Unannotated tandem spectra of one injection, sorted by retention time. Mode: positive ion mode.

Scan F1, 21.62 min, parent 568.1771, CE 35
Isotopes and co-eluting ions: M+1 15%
strong (>30%): 273.0518 274.1703 418.0020 436.1054
medium (5-30%): 316.1195 381.3505 406.1785 417.1997 435.0275 532.0863 549.4379 550.1218
weak (<5%): 270.2599 298.2719 339.0245 340.1368 372.4465 388.4391 399.9865 460.2313 507.5518 514.3250

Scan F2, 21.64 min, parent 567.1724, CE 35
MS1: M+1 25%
strong (>30%): 273.1046
medium (5-30%): 417.1642 434.9304
weak (<5%): 315.1390 399.1180 404.9477

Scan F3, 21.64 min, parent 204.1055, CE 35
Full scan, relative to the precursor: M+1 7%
strong (>30%): 187.0758
medium (5-30%): 158.0926
weak (<5%): 100.2354

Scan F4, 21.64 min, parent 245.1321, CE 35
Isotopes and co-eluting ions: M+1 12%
strong (>30%): 215.9980 227.1287
medium (5-30%): 142.1246 170.0503 180.9848 189.0217 199.0592 203.0630 204.1215 217.1539 230.2678
weak (<5%): 188.0110 197.0315 209.9822 218.1089

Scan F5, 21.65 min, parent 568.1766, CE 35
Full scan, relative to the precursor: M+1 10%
strong (>30%): 273.0850 274.1094 418.1367 435.9918
medium (5-30%): 316.1625 399.6699 416.8810 435.2181 549.5838 550.2667
weak (<5%): 195.0458 256.2043 315.2083 340.2715 382.0311 405.8049 443.4945 450.9391 531.8714 546.5596

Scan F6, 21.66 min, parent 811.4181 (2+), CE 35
strong (>30%): 680.3461 736.7937 737.4854
medium (5-30%): 666.2299 681.3651 723.0860 788.4863 793.6500 1066.4087 1164.4700 1165.5066 1166.5717 1222.5488
weak (<5%): 308.1716 626.2722 666.9482 671.7383 727.5587 728.4759 789.4863 794.4200 801.9675 994.3887 995.4197 1065.4580 1221.5464 1223.4763

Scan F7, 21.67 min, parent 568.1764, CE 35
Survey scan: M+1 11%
strong (>30%): 273.0673 274.1856 418.2224 435.9731
medium (5-30%): 194.8324 315.3047 316.1663 340.1693 417.4935 434.9638 507.2529 550.1776
weak (<5%): 282.9337 381.1836 397.2176 405.3282 406.1436 503.0050 518.7326 523.3455 532.1279 551.7281

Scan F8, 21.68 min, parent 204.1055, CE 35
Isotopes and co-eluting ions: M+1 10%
strong (>30%): 187.0320
medium (5-30%): 158.1744

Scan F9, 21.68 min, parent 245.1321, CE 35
strong (>30%): 170.0957 203.9987 216.1188 227.1649
medium (5-30%): 112.8479 161.0995 166.8899 171.0759 172.9580 183.1372 185.0941 201.2409 203.0697 209.2229 228.0466 235.9932
weak (<5%): 97.0894 141.9975 158.1934 159.1350 174.1811 188.1405 200.1150 202.1724 210.0424 222.0681 228.8506 230.1656

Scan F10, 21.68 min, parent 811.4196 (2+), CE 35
strong (>30%): 680.4772 737.0926
medium (5-30%): 666.1617 679.8159 722.8222 736.4475 788.3127 789.0170 793.6213 1066.4613 1164.6042 1165.5444 1222.5483
weak (<5%): 308.1332 666.9434 671.6473 681.5447 723.5643 728.0328 794.4715 802.1135 994.4451 995.4165 1065.4720 1067.4636 1166.4819 1221.4985 1223.5363

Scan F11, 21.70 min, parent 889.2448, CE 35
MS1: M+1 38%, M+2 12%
strong (>30%): 303.2197 465.0242 581.0270 742.9566
medium (5-30%): 345.1744 368.9995 407.0190 425.0316 432.4395 446.9954 449.0905 489.2719 491.1681 503.0847 507.1131 593.1880 610.9521 622.9428 635.3354 654.7145 656.3387 691.1700 709.0319 727.2287 784.8760 845.3480 852.9071 870.9953

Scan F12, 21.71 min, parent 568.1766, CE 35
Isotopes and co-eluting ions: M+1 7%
strong (>30%): 273.0708 274.2018 436.0140
medium (5-30%): 400.0653 404.9740 406.0070 417.2506 418.0914 434.8394 507.5109 549.3779 550.2731
weak (<5%): 285.1835 297.1140 315.2731 316.0437 323.3668 340.2375 370.1463 382.1924 431.8546 518.8780 532.1662

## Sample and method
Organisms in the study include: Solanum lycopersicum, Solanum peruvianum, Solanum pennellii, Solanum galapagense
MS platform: LTQ-FT (Thermo Fisher Scientific)
Sample: tissue: fruit; organism: Solanum lycopersicum; cultivar: Micro-Tom
Dataset: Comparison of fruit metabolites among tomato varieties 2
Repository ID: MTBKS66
